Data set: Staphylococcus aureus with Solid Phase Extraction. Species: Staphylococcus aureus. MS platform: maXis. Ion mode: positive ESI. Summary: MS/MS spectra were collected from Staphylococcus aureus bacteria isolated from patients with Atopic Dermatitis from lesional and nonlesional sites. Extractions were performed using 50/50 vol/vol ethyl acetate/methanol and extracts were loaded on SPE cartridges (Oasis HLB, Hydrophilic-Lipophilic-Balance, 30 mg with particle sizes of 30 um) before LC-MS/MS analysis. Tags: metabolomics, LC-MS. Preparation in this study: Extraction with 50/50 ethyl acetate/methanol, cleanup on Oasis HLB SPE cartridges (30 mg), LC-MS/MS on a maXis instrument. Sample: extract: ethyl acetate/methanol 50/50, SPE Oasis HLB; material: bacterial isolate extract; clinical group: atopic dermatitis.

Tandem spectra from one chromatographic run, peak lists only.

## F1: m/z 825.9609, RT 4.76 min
825.9693 100; 693.9407 16; 581.9380 15; 268.8747 13; 321.0122 12; 449.9117 12; 227.9199 11; 676.4973 10; 337.8990 10; 337.8639 9; 175.9925 8; 358.8922 8; 364.9475 8; 709.1949 8; 359.0314 7; 823.0161 7; 580.9467 7; 186.9077 7; 547.2685 7; 584.9342 6; 789.9905 6; 591.9815 5

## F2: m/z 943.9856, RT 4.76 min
943.9903 100; 368.8088 10; 323.1946 10; 202.9014 9; 836.3004 8; 446.1552 7; 720.8857 7; 922.0082 6; 603.0500 6; 442.3902 5; 505.9922 4; 609.2933 3; 425.0806 3

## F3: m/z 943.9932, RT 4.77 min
943.9936 100; 941.4055 7; 745.0039 7; 649.5821 6; 312.9424 6; 840.0893 6; 378.9467 5; 632.7246 5; 671.9655 5; 883.4902 5; 433.1490 5; 938.4073 4; 764.8832 4; 470.7426 4; 337.8270 3; 537.0721 3

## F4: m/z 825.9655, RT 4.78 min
825.9689 100; 581.9338 24; 245.8884 19; 695.9378 16; 782.0046 15; 693.9677 15; 329.9894 13; 583.9462 12; 339.9096 12; 823.0020 12; 243.8981 11; 210.9286 11; 264.8882 11; 358.8643 11; 496.7525 11; 282.9858 10; 248.8759 10; 483.7976 10; 508.2638 10; 375.9224 9; 266.8839 9; 272.9492 8

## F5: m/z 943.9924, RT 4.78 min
943.9979 100; 424.4820 15; 903.1922 14; 583.7443 10; 482.8294 9; 902.0132 9; 380.8944 8; 565.9692 8; 826.0779 7; 678.9567 7; 624.2606 6; 631.0239 6; 750.3161 6; 745.3916 6; 761.9843 5; 639.9874 4; 503.7216 4; 760.6168 4; 197.1243 4; 339.2179 3

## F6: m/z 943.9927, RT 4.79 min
943.9921 100; 368.4194 19; 889.0199 15; 714.0868 11; 909.9438 10; 544.0175 10; 398.3049 9; 609.1426 9; 553.9628 9; 583.2738 9; 261.0438 9; 761.0087 9; 405.2060 7; 155.0691 7; 464.1640 6; 935.7872 6; 686.8798 5; 941.9322 4; 330.2430 4; 871.3881 3

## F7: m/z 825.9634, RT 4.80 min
825.9592 100; 469.8977 15; 359.9054 15; 822.0024 14; 596.9643 13; 332.9713 13; 643.9448 13; 523.9415 12; 242.9656 11; 428.7838 11; 458.3352 11; 471.9083 10; 247.8896 10; 614.8525 10; 693.9523 10; 319.9396 10; 245.8442 9; 263.9049 9; 360.9070 8; 801.8641 8; 427.9286 8; 721.0062 8

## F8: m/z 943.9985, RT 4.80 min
943.9931 100; 653.0443 8; 904.0487 8; 941.4824 6; 613.0190 5; 585.9639 5; 686.9514 5; 291.0639 5; 563.9669 5; 334.9096 4; 561.1149 3; 669.3899 3

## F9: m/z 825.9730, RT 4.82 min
825.9672 100; 359.9133 20; 723.7714 18; 371.8436 18; 471.9131 16; 245.8900 15; 355.9126 13; 693.9297 13; 559.9288 12; 234.9309 12; 537.2040 12; 467.7188 11; 335.9002 11; 209.0723 10; 397.0397 10; 313.1108 9; 583.9426 9; 618.5724 9; 789.9677 9; 357.9149 9; 767.1051 9; 494.6906 9

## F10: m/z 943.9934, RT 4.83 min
943.9857 100; 424.4778 11; 206.9908 7; 814.6284 6; 392.8654 6; 662.0724 6; 835.7975 5; 319.1882 4; 587.0596 3; 499.1221 2; 804.6867 2; 650.8875 2; 361.3413 2; 542.3508 2

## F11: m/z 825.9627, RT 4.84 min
825.9649 100; 252.9320 16; 355.9099 15; 695.9614 12; 369.1690 12; 559.9224 11; 411.9348 10; 691.0104 10; 246.2189 10; 636.9252 10; 447.9225 9; 519.9895 9; 335.9033 9; 375.9301 9; 581.9265 9; 693.9765 9; 330.1564 8; 449.9164 8; 491.1028 7; 337.9041 7; 263.8823 7; 791.9029 7

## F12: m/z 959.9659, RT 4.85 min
959.9730 100; 398.9515 28; 957.9705 28; 958.0243 23; 319.9408 18; 897.5186 18; 902.0218 18; 677.9669 16; 790.9783 14; 547.9757 13; 902.6647 12; 430.1864 11; 419.4301 10; 902.2498 9; 730.7288 8; 585.3176 6; 418.7409 6; 322.2045 4

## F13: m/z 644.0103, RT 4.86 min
644.0026 100; 569.2598 29; 640.2880 21; 320.9251 19; 293.1595 16; 508.3001 15; 423.1626 12

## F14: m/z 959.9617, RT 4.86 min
307.0253 100; 957.9922 90; 137.0645 87; 759.1733 69; 526.1798 62; 247.0374 57; 790.9854 57; 824.8906 51; 418.7684 49; 620.6996 47; 789.9573 47; 863.0460 37; 249.1383 34; 897.4692 34; 524.3206 32; 552.9575 24; 644.0215 22; 501.1434 21; 901.9785 16

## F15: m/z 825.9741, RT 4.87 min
559.9226 100; 264.1477 71; 337.9035 60; 548.9152 58; 581.9512 57; 357.9082 55; 339.8895 47; 226.1130 46; 245.8813 46; 724.2939 44; 318.9139 42; 331.2153 42; 391.9915 42; 693.9492 41; 685.9987 40; 559.0140 39; 748.9410 38; 756.8577 38; 247.8964 36; 583.9205 36; 447.9205 35; 693.9019 34

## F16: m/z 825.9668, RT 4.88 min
825.9653 100; 693.9446 15; 245.8868 12; 583.9194 11; 183.9158 11; 757.6129 10; 581.8960 10; 582.9228 10; 628.2275 10; 263.0889 9; 471.9087 9; 303.1578 9; 449.8623 9; 339.8810 9; 469.9098 9; 565.9617 8; 337.9063 8; 398.1741 8; 254.9193 8; 715.0580 7; 96.9235 7; 675.9707 7

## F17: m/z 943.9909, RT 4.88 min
943.9904 100; 488.9133 11; 645.9742 9; 936.1928 8; 305.0777 7; 909.0078 7; 231.1718 6; 861.0677 6; 341.1684 5; 851.8126 5; 622.0173 5; 447.1730 5; 921.9244 5; 438.9554 5; 171.1214 4; 821.8281 4; 856.8577 4; 883.9338 4; 925.7110 4; 567.0701 3; 551.1281 2; 531.3094 2

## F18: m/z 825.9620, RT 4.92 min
825.9691 100; 263.9019 34; 319.9293 18; 299.9388 15; 707.3417 15; 581.9274 15; 223.0483 15; 432.1456 15; 559.9586 14; 232.9213 12; 582.9570 12; 762.8274 12; 471.9149 11; 541.9611 11; 601.9392 11; 693.9294 11; 245.8960 10; 317.2007 10; 266.9041 10; 348.6932 10; 294.8855 8; 766.2748 8

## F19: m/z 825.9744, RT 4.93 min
825.9673 100; 581.9299 23; 359.9045 19; 312.1690 19; 263.8976 18; 693.9686 18; 379.9077 16; 823.0154 15; 355.9161 14; 695.9460 13; 676.2783 12; 695.8812 12; 247.8887 12; 471.9697 11; 569.3476 9; 693.9312 9; 191.9624 9; 360.9192 9; 539.2160 8; 547.7400 8; 637.2184 7; 762.6122 6

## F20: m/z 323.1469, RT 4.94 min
323.1503 100; 263.1132 21; 321.1600 21; 210.1447 18; 135.0063 18; 281.1362 12; 185.1447 10; 299.1801 8

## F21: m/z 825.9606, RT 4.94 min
825.9657 100; 337.9080 15; 110.0750 14; 449.9179 12; 281.0296 11; 340.9412 11; 246.8645 10; 581.9255 10; 824.0285 10; 179.9242 10; 367.1988 10; 452.0173 10; 563.4031 9; 252.9326 9; 238.9595 7; 564.0111 7; 693.9368 7; 248.9240 7; 276.9424 7; 821.9986 7; 399.0351 6; 470.9003 5

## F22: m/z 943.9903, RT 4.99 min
943.9939 100; 227.9273 15; 190.8255 13; 417.6992 12; 539.0589 10; 340.2239 10; 634.7156 7; 783.5620 6; 530.6725 6; 378.0300 5

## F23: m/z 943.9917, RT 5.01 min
943.9783 100; 841.6912 14; 319.1854 10; 400.9993 10; 234.9104 9; 504.7560 9; 340.9825 9; 903.1321 9; 359.7466 8; 638.8061 7; 913.3157 7; 629.0393 6; 703.6870 6; 921.6861 6; 854.1636 5; 252.8326 3; 938.3104 3

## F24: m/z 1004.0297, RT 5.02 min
943.9830 100; 945.0043 25; 636.6647 14; 908.4200 11; 693.9650 11; 304.1152 10; 395.9007 9; 536.1210 9; 342.2033 9; 603.2541 8; 341.2204 8; 718.7940 8; 721.0957 8; 945.9951 8; 987.3965 7; 945.7151 7; 773.7256 7; 984.6706 6; 947.0229 5; 956.7471 5; 937.0059 5; 1001.2308 5

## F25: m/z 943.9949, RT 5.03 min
943.9926 100; 355.0640 11; 486.0154 10; 250.8463 9; 921.9918 9; 470.9465 8; 584.0389 8; 835.2880 8; 883.3032 8; 657.9961 7; 366.8619 7; 567.9096 6; 597.8614 6; 688.9409 6; 718.6897 5; 408.0382 4; 733.7737 4

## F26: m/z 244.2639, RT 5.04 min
244.2641 100; 154.9780 13; 183.0944 10

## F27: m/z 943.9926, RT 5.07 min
943.9990 100; 420.9854 8; 665.2817 8; 458.2997 6; 288.9025 5; 239.0783 4; 941.2616 4; 942.2976 4; 398.9598 4; 626.4637 4; 908.8213 4; 937.9158 4; 926.1292 4; 614.1087 3; 819.0256 3

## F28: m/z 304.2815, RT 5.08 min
304.2781 100; 256.2595 18; 302.2779 16; 264.9425 12

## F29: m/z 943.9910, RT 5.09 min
943.9995 100; 487.2667 7; 273.2500 7; 321.2903 6; 529.0316 5; 498.8368 5; 507.7554 5; 347.1802 5; 527.9910 3; 901.1112 3; 758.6431 3

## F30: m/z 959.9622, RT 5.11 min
959.9719 100; 692.7567 19; 357.2068 18; 922.0015 15; 667.2439 14; 599.9244 14; 863.9182 11; 789.0063 11; 829.6541 8; 348.2337 8; 605.7171 7; 778.7550 7; 858.8454 6

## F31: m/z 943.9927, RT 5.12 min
943.9928 100; 922.0126 11; 497.1772 6; 403.7632 6; 545.9534 6; 699.0465 5; 561.2220 5; 900.1680 5; 448.7747 4; 357.1585 4; 671.6944 4; 548.9897 4; 498.9658 3; 658.9478 3; 871.0374 3; 884.0870 3; 755.0122 3; 772.2023 2; 881.0031 2

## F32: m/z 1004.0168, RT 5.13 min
943.9979 100; 384.1826 15; 945.0114 14; 815.5087 14; 944.9857 13; 383.2292 13; 657.2189 12; 930.7401 11; 262.8831 10; 490.1607 10; 725.1723 9; 453.1150 9; 453.7467 9; 478.9514 9; 658.7048 9; 922.0185 9; 551.2661 8; 800.8680 8; 946.0238 7; 943.4005 6; 583.9870 5; 769.1224 5

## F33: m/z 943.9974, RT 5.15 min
943.9867 100; 850.9230 13; 173.0758 9; 330.1772 9; 226.1505 9; 233.1821 8; 321.1384 8; 922.0436 8; 408.1435 7; 431.1546 6; 423.1230 5; 903.0089 4; 314.8890 3

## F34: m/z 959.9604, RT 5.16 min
959.9728 100; 329.2547 12; 306.8795 11; 453.9658 10; 228.1270 10; 545.9508 10; 357.9172 10; 362.9645 10; 940.9759 9; 957.6175 9; 635.9549 9; 339.0002 9; 566.9573 8; 726.8406 8; 918.0510 8; 958.0001 8; 926.9100 7; 300.9887 7; 641.8171 7; 510.0783 6; 433.9431 6; 216.9167 5

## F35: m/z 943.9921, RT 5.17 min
943.9906 100; 259.0521 13; 310.9608 9; 436.8361 9; 564.1971 7; 565.9738 7; 691.2355 7; 410.8411 7; 826.3163 7; 231.1383 6; 926.9014 5; 652.7365 5; 921.9993 4; 641.1171 4

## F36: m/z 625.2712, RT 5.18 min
622.0239 100; 299.2561 94; 623.0317 45; 247.0559 17; 155.0085 14; 453.2584 12; 241.9428 12; 300.2529 11; 457.9838 11; 243.9238 11; 299.2049 10; 287.9401 9; 625.2791 9; 621.9443 9; 269.9450 8; 292.9138 8; 356.9676 7; 622.4205 7; 310.0170 7; 266.9418 7; 540.0231 7; 608.3024 7

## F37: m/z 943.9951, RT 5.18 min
943.9940 100; 437.1903 10; 675.9695 9; 142.9398 8; 665.9771 7; 413.1230 7; 715.3176 6; 497.9032 6; 862.0941 5; 363.1612 5; 530.8437 4; 686.6096 4; 480.2875 4; 756.3275 4; 454.1788 3; 173.0749 3; 590.8315 2

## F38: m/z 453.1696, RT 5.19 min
453.1710 100; 239.1496 20; 224.0380 18; 242.0261 13; 416.2097 13; 392.2239 8; 360.2439 7

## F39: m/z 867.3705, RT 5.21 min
453.1664 100; 454.1688 34; 455.1673 10; 453.0875 5; 352.8832 4; 405.9266 3; 395.1570 3; 437.2001 3; 449.1052 2; 453.9836 2; 438.1911 2; 437.0999 2; 130.9893 2; 456.9984 1; 423.1783 1; 455.1197 1

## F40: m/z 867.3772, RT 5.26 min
453.1679 100; 454.1670 27; 723.7979 10; 455.1819 10; 453.0939 8; 720.8798 8; 480.9236 7; 456.8257 6; 456.1829 5

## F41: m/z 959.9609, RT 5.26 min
957.9933 100; 545.9474 89; 739.3760 87; 717.1996 86; 377.8535 81; 328.9601 72; 545.2100 69; 449.9028 61; 237.0062 58; 373.9234 56; 509.0534 55; 446.8549 45; 852.0110 45; 814.9650 37; 958.0493 34; 687.9937 19

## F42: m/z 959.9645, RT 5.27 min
959.9719 100; 769.0782 27; 958.0023 22; 192.9394 18; 107.9662 16; 447.1710 16; 957.9511 14; 814.9953 14; 326.0603 13; 588.9562 11; 661.8448 11; 957.8916 11; 809.9168 11; 523.1719 10; 912.9577 10; 463.0801 9; 866.9211 9; 815.1191 7; 677.9604 6; 922.9799 6; 447.9960 5

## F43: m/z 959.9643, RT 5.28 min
959.9657 100; 902.0102 11; 957.9886 11; 473.9252 11; 904.3368 11; 919.1709 9; 373.0741 9; 445.1949 9; 565.9681 9; 901.8285 9; 520.7714 8; 907.6847 8; 931.4493 7; 585.2712 7; 677.9480 7; 750.9518 7; 276.8284 6; 889.4609 6; 718.1841 5; 920.0852 5; 871.9678 5; 949.5139 5

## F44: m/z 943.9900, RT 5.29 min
255.0125 100; 811.2562 74; 397.8684 67; 370.2039 66; 381.9995 66; 262.8352 61; 393.1825 61; 358.1400 50; 764.9772 47; 625.4591 45; 236.0757 42; 602.7812 42; 632.8928 42; 702.8918 39; 271.9999 37; 302.8775 37; 660.0216 36; 544.7486 33; 259.8474 32; 670.4117 24

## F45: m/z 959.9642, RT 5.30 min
959.9564 100; 337.3353 23; 957.9672 20; 492.7226 18; 957.9377 18; 561.9296 17; 292.8965 16; 760.6546 16; 858.8818 16; 923.1951 16; 644.0105 15; 923.8727 13; 424.4815 13; 926.9516 12; 418.9913 11; 912.0146 10; 336.2117 10; 817.3640 9; 712.2872 6; 356.2314 6; 846.8008 5

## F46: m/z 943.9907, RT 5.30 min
943.9911 100; 185.9799 11; 762.9097 11; 589.3142 6; 202.0990 6; 897.3034 6; 342.9218 6; 575.9663 5; 382.9140 5; 875.8654 4; 398.7824 3; 355.1108 3; 500.9422 3

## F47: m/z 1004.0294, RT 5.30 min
943.9922 100; 944.9943 45; 84.9113 11; 460.7156 10; 510.4861 10; 176.0322 9; 356.1738 9; 315.1316 9; 653.3355 9; 199.1815 8; 537.0968 8; 216.9062 8; 484.7322 8; 577.2708 7; 885.0512 7; 945.9903 7; 888.1992 7; 861.4545 6; 686.3610 6; 301.9199 5; 342.7998 5; 497.2432 5

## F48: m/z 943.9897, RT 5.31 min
943.9968 100; 354.1361 17; 492.8951 12; 713.8052 9; 667.0994 9; 320.9217 9; 763.3320 9; 354.9675 8; 403.1943 8; 472.8296 8; 809.9347 7; 902.9833 6; 183.0070 3; 834.2603 3

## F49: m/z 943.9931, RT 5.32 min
944.0000 100; 340.9514 13; 549.1073 9; 672.9101 7; 872.2214 7; 631.0713 7; 901.0516 6; 818.0148 6; 456.1782 5; 289.1647 4; 791.1719 3; 402.0092 3

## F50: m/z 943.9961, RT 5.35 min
943.9907 100; 396.7919 14; 158.9043 10; 329.9516 9; 348.9590 9; 492.7711 9; 836.9523 8; 427.9177 7; 339.0091 7; 440.7566 5; 593.0178 4; 875.6908 4; 898.9093 4; 277.1040 3

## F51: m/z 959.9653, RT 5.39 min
959.9705 100; 957.8736 20; 697.2542 17; 267.1596 16; 329.2011 15; 337.1549 15; 557.9568 14; 957.9923 13; 554.2841 13; 496.1384 13; 270.9075 12; 234.0273 12; 479.1669 11; 874.0891 8; 825.9756 8; 490.6839 7; 714.9711 7; 601.9801 6; 445.0351 6; 902.0885 6; 621.0517 6; 463.1627 4

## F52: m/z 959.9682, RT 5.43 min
959.9708 100; 957.9742 25; 437.1039 17; 194.1106 16; 624.7983 15; 311.2024 11; 616.2954 10; 545.6519 10; 390.7282 9; 826.0135 9; 481.1035 8; 606.9553 8; 800.5029 8; 333.8829 7; 677.9988 7; 753.0142 6; 841.0468 6; 958.0308 6; 773.2603 5; 880.6926 4; 956.0101 3

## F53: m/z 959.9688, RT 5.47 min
959.9725 100; 957.9660 12; 957.2332 11; 644.9883 9; 842.8958 9; 938.9211 8; 473.9648 8; 514.9706 8; 955.9608 7; 886.8965 6; 916.0598 6; 777.0583 6; 566.0769 6; 582.8018 6; 958.0265 5; 778.9858 4; 524.9356 4

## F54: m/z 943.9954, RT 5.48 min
944.0089 100; 474.8369 18; 287.0427 11; 288.8388 9; 941.0242 9; 489.0696 8; 790.8560 7; 883.9315 7; 525.2635 7; 243.0146 6; 902.0621 5; 885.0382 4; 522.1777 4; 531.1942 4

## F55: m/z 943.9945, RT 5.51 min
943.9908 100; 677.9665 12; 383.0226 11; 831.0563 10; 833.0563 9; 863.4540 9; 526.7880 8; 657.9487 8; 475.0814 7; 777.1207 7; 722.7690 7; 754.3953 7; 885.9334 7; 395.4833 7; 416.7801 6; 643.0303 5; 941.1063 5; 790.0084 5; 359.1343 4; 933.7160 4; 451.0347 2

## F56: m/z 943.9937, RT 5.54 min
943.9954 100; 333.0706 13; 214.1642 8; 119.9815 8; 164.9347 7; 941.2896 6; 378.0908 5; 574.5930 5; 885.9020 5; 549.1929 4; 718.0554 4; 451.1861 4; 900.7892 2

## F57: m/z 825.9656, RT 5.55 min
825.9623 100; 581.9490 28; 711.8937 25; 263.9012 21; 345.9497 20; 431.9363 18; 337.8769 18; 579.9277 17; 319.9436 17; 715.9550 17; 229.9299 16; 367.9185 16; 394.9433 16; 675.8098 15; 823.1437 15; 493.7896 14; 693.9630 14; 244.8890 14; 243.9416 14; 693.9091 14; 226.9452 13; 471.9031 13

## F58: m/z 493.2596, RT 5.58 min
195.0018 100; 176.9892 89; 341.2608 77; 333.0932 69; 452.9510 62; 247.0850 58; 300.2132 57; 299.2563 52; 339.2527 46; 301.9081 38; 475.2172 35

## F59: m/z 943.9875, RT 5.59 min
943.9926 100; 300.2785 10; 638.7058 10; 460.9994 8; 518.3837 8; 261.0056 8; 289.0980 7; 516.2394 7; 656.5676 5; 940.9808 2

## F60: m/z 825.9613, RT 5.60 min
356.9027 100; 358.8858 99; 360.9018 88; 465.9565 85; 523.9508 76; 179.1173 68; 277.1995 68; 469.0223 60; 337.9308 58; 357.9008 57; 471.9058 57; 449.9147 54; 693.9611 54; 760.0891 51; 407.8890 50; 760.9894 49; 542.9500 47; 581.8842 47; 581.9274 46; 245.8842 43; 655.0262 43; 552.8782 40

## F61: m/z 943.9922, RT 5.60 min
943.9932 100; 348.9992 16; 423.1902 14; 619.0278 13; 671.9423 13; 524.7769 12; 299.2528 12; 773.5363 12; 883.9622 10; 254.0623 10; 577.1729 10; 503.1515 8; 775.9807 7; 779.3869 5; 256.0148 4; 756.0507 4

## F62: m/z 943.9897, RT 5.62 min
942.0645 100; 671.5879 85; 763.3804 69; 226.9479 54; 923.3963 42; 736.9807 41; 772.9980 36; 357.9943 27; 881.9876 22

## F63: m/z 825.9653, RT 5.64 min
825.9677 100; 560.0074 16; 472.9059 14; 747.2863 13; 435.2262 13; 717.4055 12; 807.9885 12; 287.9008 11; 263.8943 10; 761.0045 10; 821.9601 9; 337.8935 9; 674.9949 9; 359.8947 9; 325.1848 9; 532.7975 9; 677.9818 8; 344.9261 8; 447.9621 8; 478.1683 8; 270.9126 7; 300.9998 7
